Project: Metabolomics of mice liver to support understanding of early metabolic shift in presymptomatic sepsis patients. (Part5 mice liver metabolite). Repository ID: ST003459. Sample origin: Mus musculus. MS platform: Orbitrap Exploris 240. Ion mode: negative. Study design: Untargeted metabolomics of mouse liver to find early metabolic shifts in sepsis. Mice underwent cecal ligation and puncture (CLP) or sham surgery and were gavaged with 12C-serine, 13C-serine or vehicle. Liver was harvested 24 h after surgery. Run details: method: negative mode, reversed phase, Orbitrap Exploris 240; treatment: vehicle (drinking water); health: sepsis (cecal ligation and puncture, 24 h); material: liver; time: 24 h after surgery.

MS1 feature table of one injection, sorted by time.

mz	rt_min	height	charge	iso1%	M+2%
248.925	4.57	2.0e5	-	-	-
250.922	4.57	1.6e5	-	-	-
286.928	4.57	1.2e5	-	-	-
219.863	4.57	8.6e4	-	-	-
199.899	4.57	8.2e4	-	-	-
238.875	4.57	7.5e4	-	-	-
223.902	4.57	7.2e4	-	-	-
271.931	4.57	3.4e4	-	-	-
390.933	4.60	1.9e5	1	18	30
407.898	4.60	1.8e5	-	-	-
162.982	4.60	1.6e5	-	-	-
365.932	4.60	1.5e5	-	-	-
383.990	4.60	1.4e5	-	-	-
331.036	4.60	1.4e5	-	-	-
111.020	4.60	1.2e5	-	-	-
385.989	4.60	9.9e4	-	-	-
445.943	4.60	9.8e4	-	-	-
375.960	4.60	8.3e4	-	-	-
231.135	4.60	8.1e4	-	-	-
487.909	4.60	7.6e4	-	-	-
490.918	4.60	7.0e4	-	-	-
394.946	4.60	6.6e4	-	-	-
110.025	4.60	5.6e4	-	-	-
426.911	4.60	5.1e4	-	-	-
546.923	4.60	3.6e4	-	-	-
110.976	4.60	3.4e4	-	-	-
407.052	4.61	1.8e5	-	-	-
488.918	4.61	1.6e5	-	-	-
136.863	4.61	1.4e5	-	-	-
332.959	4.61	1.1e5	-	-	-
578.018	4.61	8.7e4	-	-	-
455.972	4.61	8.6e4	-	-	-
400.962	4.61	7.0e4	-	-	-
437.967	4.61	6.9e4	-	-	-
442.912	4.61	6.1e4	-	-	-
427.938	4.61	5.9e4	-	-	-
344.987	4.61	5.6e4	-	-	-
633.841	4.61	4.2e4	1	44	-
219.081	4.61	3.9e4	-	-	-
500.918	4.61	3.5e4	-	-	-
133.907	4.65	6.8e4	-	-	-
245.114	4.66	1.6e5	-	-	-
293.885	4.66	1.1e5	-	-	-
210.879	4.66	4.0e4	-	-	-
455.758	4.66	3.6e4	-	-	-
440.038	4.66	3.4e4	-	-	-
134.988	4.67	8.9e4	-	-	-
580.274	4.71	5.9e4	-	-	-
159.869	4.72	7.1e4	-	-	-
178.880	4.72	5.3e4	-	-	-
259.962	4.73	1.1e5	-	-	-
143.035	4.73	6.7e4	-	-	-
251.931	4.73	6.3e4	-	-	-
99.045	4.73	4.5e4	-	-	-
260.971	4.73	4.1e4	-	-	-
360.895	4.73	3.8e4	-	-	-
249.934	4.74	1.9e5	-	-	-
285.909	4.74	6.8e4	-	-	-
267.848	4.74	4.0e4	-	-	-
287.907	4.74	3.7e4	-	-	-
221.842	4.75	1.7e5	-	-	-
199.805	4.75	5.5e4	-	-	-
292.167	4.75	3.4e4	-	-	-
170.871	4.77	2.2e5	-	-	-
126.881	4.77	2.1e5	-	-	-
136.910	4.77	1.8e5	-	-	-
172.868	4.77	1.4e5	-	-	-
128.878	4.77	1.3e5	-	-	-
193.877	4.77	7.0e4	-	-	-
197.890	4.77	7.0e4	-	-	-
248.887	4.77	6.5e4	-	-	-
153.900	4.77	6.4e4	-	-	-
92.920	4.77	3.9e4	-	-	-
255.822	4.79	9.4e4	-	-	-
436.969	4.80	8.4e4	-	-	-
463.906	4.80	7.4e4	-	-	-
137.036	4.80	3.5e4	-	-	-
144.923	4.81	1.5e5	-	-	-
173.926	4.81	1.3e5	-	-	-
461.909	4.81	1.2e5	-	-	-
119.907	4.81	9.0e4	-	-	-
85.947	4.81	8.9e4	-	-	-
275.918	4.81	6.2e4	-	-	-
101.934	4.81	5.3e4	-	-	-
471.938	4.81	4.9e4	-	-	-
481.967	4.81	4.9e4	-	-	-
130.936	4.81	3.2e4	-	-	-
133.907	4.82	8.8e4	-	-	-
286.188	4.82	4.2e4	-	-	-
157.863	4.82	3.5e4	-	-	-
248.904	4.83	9.3e4	-	-	-
228.846	4.83	8.3e4	-	-	-
465.787	4.85	1.0e5	1	40	-
303.913	4.85	8.8e4	-	-	-
326.830	4.86	1.3e5	-	-	-
328.828	4.86	5.2e4	-	-	-
611.718	4.86	3.8e4	-	-	-
511.793	4.88	1.1e5	-	-	-
656.715	4.88	9.2e4	1	31	-
123.878	4.88	9.0e4	-	-	-
252.916	4.88	7.6e4	-	-	-
143.884	4.88	5.6e4	-	-	-
141.912	4.88	4.5e4	-	-	-
157.899	4.88	3.9e4	-	-	-
161.850	4.89	2.0e5	-	-	-
238.875	4.89	1.3e5	-	-	-
223.902	4.89	1.1e5	-	-	-
293.885	4.89	1.1e5	-	-	-
189.870	4.89	9.5e4	-	-	-
213.873	4.89	9.1e4	-	-	-
195.811	4.89	8.1e4	-	-	-
91.912	4.89	7.5e4	-	-	-
242.887	4.89	7.0e4	-	-	-
283.856	4.89	6.8e4	-	-	-
213.915	4.89	6.5e4	-	-	-
240.872	4.89	5.4e4	-	-	-
197.808	4.91	1.1e5	-	-	-
309.856	4.91	3.7e4	-	-	-
138.907	4.92	6.3e4	-	-	-
224.896	4.92	4.4e4	-	-	-
162.042	4.92	4.0e4	-	-	-
353.929	4.93	2.1e5	-	-	-
227.067	4.93	1.6e5	-	-	-
259.130	4.93	1.2e5	-	-	-
363.958	4.93	1.1e5	-	-	-
341.060	4.93	1.1e5	-	-	-
297.827	4.93	4.7e4	-	-	-
246.965	4.93	4.1e4	-	-	-
182.897	4.94	9.1e4	-	-	-
98.907	4.94	4.4e4	-	-	-
203.906	4.94	4.1e4	-	-	-
307.856	4.95	1.8e5	-	-	-
201.889	4.95	8.5e4	-	-	-
316.801	4.95	4.4e4	-	-	-
171.879	4.95	4.2e4	-	-	-
163.847	4.97	2.2e5	-	-	-
209.834	4.97	1.8e5	-	-	-
219.863	4.97	1.6e5	-	-	-
123.902	4.97	1.5e5	-	-	-
187.873	4.97	1.2e5	-	-	-
129.867	4.97	1.2e5	-	-	-
199.899	4.97	1.2e5	-	-	-
167.928	4.97	1.1e5	-	-	-
133.907	4.97	1.0e5	-	-	-
148.879	4.97	1.0e5	-	-	-
165.844	4.97	7.3e4	-	-	-
265.890	4.97	6.8e4	-	-	-
352.854	4.97	6.3e4	-	-	-
230.843	4.97	5.5e4	-	-	-
279.905	4.97	5.4e4	-	-	-
119.908	4.97	5.2e4	-	-	-
285.853	4.97	5.2e4	-	-	-
122.894	4.97	5.2e4	-	-	-
169.925	4.97	4.4e4	-	-	-
500.784	4.97	4.0e4	-	-	-
289.934	4.97	3.6e4	-	-	-
185.875	4.97	3.5e4	-	-	-
145.881	4.97	3.2e4	-	-	-
203.886	4.98	4.1e4	-	-	-
476.093	4.99	1.9e5	-	-	-
498.785	4.99	4.5e4	-	-	-
146.935	4.99	3.5e4	-	-	-
556.719	4.99	3.5e4	-	-	-
150.876	4.99	3.3e4	-	-	-
211.918	5.00	2.1e5	-	-	-
153.913	5.00	9.3e4	-	-	-
125.899	5.00	4.5e4	-	-	-
210.879	5.00	3.6e4	-	-	-
136.902	5.00	3.6e4	-	-	-
286.189	5.01	3.9e4	-	-	-
589.073	5.05	2.1e5	-	-	-
427.915	5.05	1.5e5	-	-	-
335.061	5.05	1.5e5	-	-	-
588.066	5.05	1.4e5	-	-	-
429.912	5.05	1.3e5	1	15	30
232.931	5.05	1.2e5	1	14	-
557.137	5.05	1.0e5	-	-	-
512.929	5.05	9.6e4	1	27	-
135.032	5.05	8.9e4	-	-	-
383.043	5.05	8.0e4	-	-	-
395.931	5.05	7.7e4	-	-	-
320.173	5.05	7.3e4	-	-	-
414.945	5.05	7.1e4	-	-	-
229.937	5.05	5.2e4	-	-	-
389.943	5.05	5.0e4	-	-	-
210.950	5.05	4.7e4	-	-	-
397.032	5.05	4.6e4	-	-	-
434.986	5.05	4.6e4	-	-	-
143.952	5.05	3.9e4	-	-	-
416.999	5.05	3.5e4	-	-	-
416.942	5.05	3.3e4	-	-	-
145.051	5.06	9.3e4	-	-	-
366.998	5.06	9.2e4	1	19	-
431.063	5.06	8.8e4	-	-	-
339.838	5.06	8.6e4	-	-	-
466.923	5.06	4.9e4	-	-	-
410.001	5.06	3.6e4	-	-	-
480.991	5.06	3.3e4	-	-	-
205.035	5.06	3.2e4	-	-	-
459.997	5.07	5.1e4	-	-	-
625.161	5.09	7.6e4	-	-	-
187.873	5.12	1.2e5	-	-	-
199.805	5.12	5.6e4	-	-	-
143.884	5.12	5.1e4	-	-	-
220.909	5.12	4.2e4	-	-	-
257.819	5.13	1.1e5	-	-	-
255.822	5.13	1.0e5	-	-	-
202.072	5.13	7.8e4	-	-	-
187.109	5.13	6.0e4	-	-	-
242.852	5.13	4.6e4	-	-	-
189.870	5.14	7.2e4	-	-	-
346.057	5.14	4.7e4	-	-	-
185.884	5.14	4.2e4	-	-	-
283.856	5.15	5.9e4	-	-	-
133.907	5.16	8.4e4	-	-	-
494.790	5.16	7.9e4	-	-	-
533.775	5.16	3.8e4	-	-	-
385.972	5.19	1.5e5	-	-	-
396.001	5.19	1.2e5	-	-	-
375.943	5.19	1.1e5	-	-	-
138.056	5.19	8.0e4	-	-	-
377.940	5.19	7.4e4	-	-	-
146.935	5.19	3.4e4	-	-	-
554.720	5.20	5.2e4	-	-	-
223.840	5.21	3.7e4	-	-	-
209.834	5.22	1.8e5	-	-	-
123.902	5.22	1.4e5	-	-	-
199.899	5.22	1.1e5	-	-	-
195.811	5.22	9.9e4	-	-	-
228.846	5.22	9.9e4	-	-	-
165.844	5.22	6.9e4	-	-	-
230.843	5.22	6.5e4	-	-	-
203.886	5.22	6.4e4	-	-	-
159.896	5.22	3.8e4	-	-	-
179.842	5.22	3.2e4	-	-	-
126.874	5.23	3.2e4	-	-	-
187.109	5.24	2.1e5	-	-	-
821.907	5.26	8.3e4	2	94	-
297.827	5.26	5.4e4	-	-	-
239.903	5.27	1.7e5	-	-	-
308.864	5.27	7.7e4	-	-	-
210.885	5.27	5.7e4	-	-	-
298.835	5.27	3.8e4	-	-	-
171.879	5.27	3.4e4	-	-	-
453.786	5.28	6.6e4	-	-	-
484.789	5.28	4.3e4	-	-	-
656.715	5.29	8.7e4	1	32	-
338.859	5.29	8.6e4	-	-	-
460.205	5.29	7.1e4	-	-	-
865.925	5.29	5.7e4	2	58	-
161.850	5.30	2.0e5	-	-	-
251.104	5.30	1.7e5	-	-	-
116.929	5.30	1.5e5	-	-	-
219.863	5.30	1.5e5	-	-	-
238.875	5.30	1.3e5	-	-	-
233.097	5.30	1.0e5	-	-	-
144.923	5.30	9.5e4	-	-	-
153.913	5.30	9.3e4	-	-	-
293.885	5.30	9.3e4	-	-	-
252.916	5.30	7.2e4	-	-	-
102.934	5.30	7.1e4	-	-	-
242.887	5.30	6.1e4	-	-	-
85.947	5.30	6.0e4	-	-	-
169.925	5.30	5.7e4	-	-	-
119.908	5.30	5.3e4	-	-	-
265.890	5.30	5.2e4	-	-	-
279.906	5.30	5.0e4	-	-	-
285.853	5.30	4.8e4	-	-	-
224.895	5.30	4.6e4	-	-	-
122.894	5.30	4.4e4	-	-	-
498.785	5.30	4.3e4	-	-	-
289.934	5.30	4.3e4	-	-	-
145.881	5.30	3.9e4	-	-	-
309.856	5.30	3.7e4	-	-	-
463.793	5.30	3.2e4	-	-	-
159.897	5.32	4.1e4	-	-	-
382.993	5.34	2.1e5	-	-	-
417.962	5.34	2.0e5	-	-	-
409.930	5.34	1.8e5	-	-	-
482.918	5.34	9.5e4	-	-	-
372.964	5.34	9.3e4	-	-	-
351.056	5.34	8.9e4	-	-	-
419.959	5.34	6.0e4	-	-	-
527.917	5.34	4.1e4	-	-	-
445.907	5.34	3.8e4	-	-	-
131.035	5.35	2.1e5	-	-	-
295.094	5.35	3.5e4	-	-	-
255.900	5.36	1.0e5	-	-	-
145.051	5.36	9.5e4	-	-	-
265.929	5.36	7.5e4	-	-	-
257.897	5.36	5.4e4	-	-	-
293.874	5.36	4.2e4	-	-	-
259.816	5.36	4.0e4	-	-	-
288.145	5.37	1.8e5	-	-	-
258.916	5.37	7.0e4	-	-	-
326.830	5.38	1.7e5	-	-	-
335.065	5.38	1.4e5	-	-	-
240.855	5.38	7.0e4	-	-	-
265.851	5.38	6.7e4	-	-	-
316.801	5.38	5.9e4	-	-	-
265.877	5.38	3.4e4	-	-	-
318.798	5.40	3.6e4	-	-	-
349.837	5.40	3.5e4	-	-	-
221.842	5.41	1.9e5	-	-	-
373.221	5.41	7.0e4	-	-	-
203.844	5.41	3.4e4	-	-	-
231.871	5.42	1.1e5	-	-	-
172.830	5.42	8.4e4	-	-	-
265.119	5.43	1.2e5	-	-	-
144.067	5.43	5.9e4	-	-	-
275.880	5.43	5.7e4	-	-	-
476.776	5.43	4.3e4	-	-	-
472.834	5.43	3.4e4	-	-	-
233.861	5.44	4.9e4	-	-	-
404.846	5.44	3.8e4	-	-	-
316.188	5.45	7.8e4	-	-	-
482.790	5.45	7.1e4	1	31	-
267.848	5.45	4.6e4	-	-	-
279.099	5.46	6.3e4	-	-	-
521.774	5.46	4.6e4	-	-	-
143.884	5.46	4.3e4	-	-	-
209.834	5.48	1.9e5	-	-	-
167.928	5.48	1.6e5	-	-	-
197.808	5.48	1.4e5	-	-	-
219.863	5.48	1.4e5	-	-	-
148.879	5.48	1.2e5	-	-	-
195.811	5.48	1.1e5	-	-	-
201.889	5.48	1.1e5	-	-	-
228.846	5.48	9.4e4	-	-	-
223.902	5.48	9.2e4	-	-	-
213.915	5.48	8.9e4	-	-	-
133.907	5.48	8.6e4	-	-	-
293.885	5.48	8.5e4	-	-	-
213.873	5.48	8.4e4	-	-	-
248.903	5.48	8.2e4	-	-	-
123.878	5.48	8.1e4	-	-	-
303.913	5.48	7.9e4	-	-	-
165.844	5.48	7.1e4	-	-	-
91.912	5.48	7.0e4	-	-	-
203.886	5.48	6.9e4	-	-	-
230.843	5.48	6.2e4	-	-	-
224.895	5.48	5.8e4	-	-	-
122.894	5.48	5.6e4	-	-	-
157.899	5.48	5.5e4	-	-	-
279.906	5.48	5.5e4	-	-	-
234.924	5.48	5.3e4	-	-	-
352.853	5.48	4.8e4	-	-	-
185.875	5.48	4.2e4	-	-	-
235.858	5.48	4.1e4	-	-	-
295.882	5.48	3.4e4	-	-	-
431.037	5.50	1.2e5	-	-	-
332.964	5.50	1.2e5	-	-	-
334.960	5.50	8.8e4	-	-	-
199.007	5.50	4.3e4	-	-	-
296.987	5.51	2.1e5	-	-	-
326.060	5.51	2.1e5	-	-	-
263.026	5.51	1.7e5	-	-	-
376.011	5.51	1.6e5	-	-	-
436.136	5.51	1.5e5	-	-	-
298.984	5.51	1.3e5	-	-	-
315.049	5.51	1.2e5	-	-	-
232.931	5.51	1.2e5	-	-	-
305.989	5.51	8.5e4	-	-	-
638.917	5.51	8.3e4	-	-	-
255.045	5.51	8.3e4	-	-	-
434.980	5.51	7.6e4	-	-	-
265.023	5.51	6.1e4	-	-	-
360.178	5.51	5.0e4	-	-	-
143.952	5.51	4.7e4	-	-	-
367.027	5.51	4.1e4	-	-	-
295.999	5.51	3.9e4	-	-	-
341.042	5.51	3.7e4	-	-	-
482.143	5.51	3.5e4	-	-	-
141.936	5.51	3.3e4	-	-	-
189.940	5.51	3.3e4	-	-	-
361.071	5.51	3.2e4	-	-	-
513.162	5.52	2.0e5	-	-	-
685.285	5.52	1.9e5	-	-	-
304.079	5.52	1.7e5	-	-	-
321.001	5.52	1.6e5	-	-	-
85.029	5.52	1.5e5	-	-	-
386.040	5.52	1.5e5	-	-	-
488.178	5.52	1.4e5	-	-	-
463.982	5.52	1.4e5	-	-	-
359.055	5.52	1.3e5	-	-	-
447.177	5.52	1.2e5	-	-	-
331.030	5.52	1.2e5	-	-	-
188.941	5.52	1.1e5	-	-	-
335.043	5.52	1.0e5	-	-	-
390.150	5.52	9.9e4	-	-	-
480.146	5.52	9.7e4	-	-	-
457.146	5.52	9.7e4	1	49	-
154.089	5.52	9.2e4	-	-	-
171.116	5.52	8.6e4	-	-	-
229.937	5.52	8.6e4	-	-	-
240.109	5.52	8.4e4	-	-	-
325.014	5.52	7.9e4	-	-	-
113.989	5.52	7.7e4	-	-	-
591.107	5.52	7.6e4	-	-	-
316.057	5.52	7.2e4	-	-	-
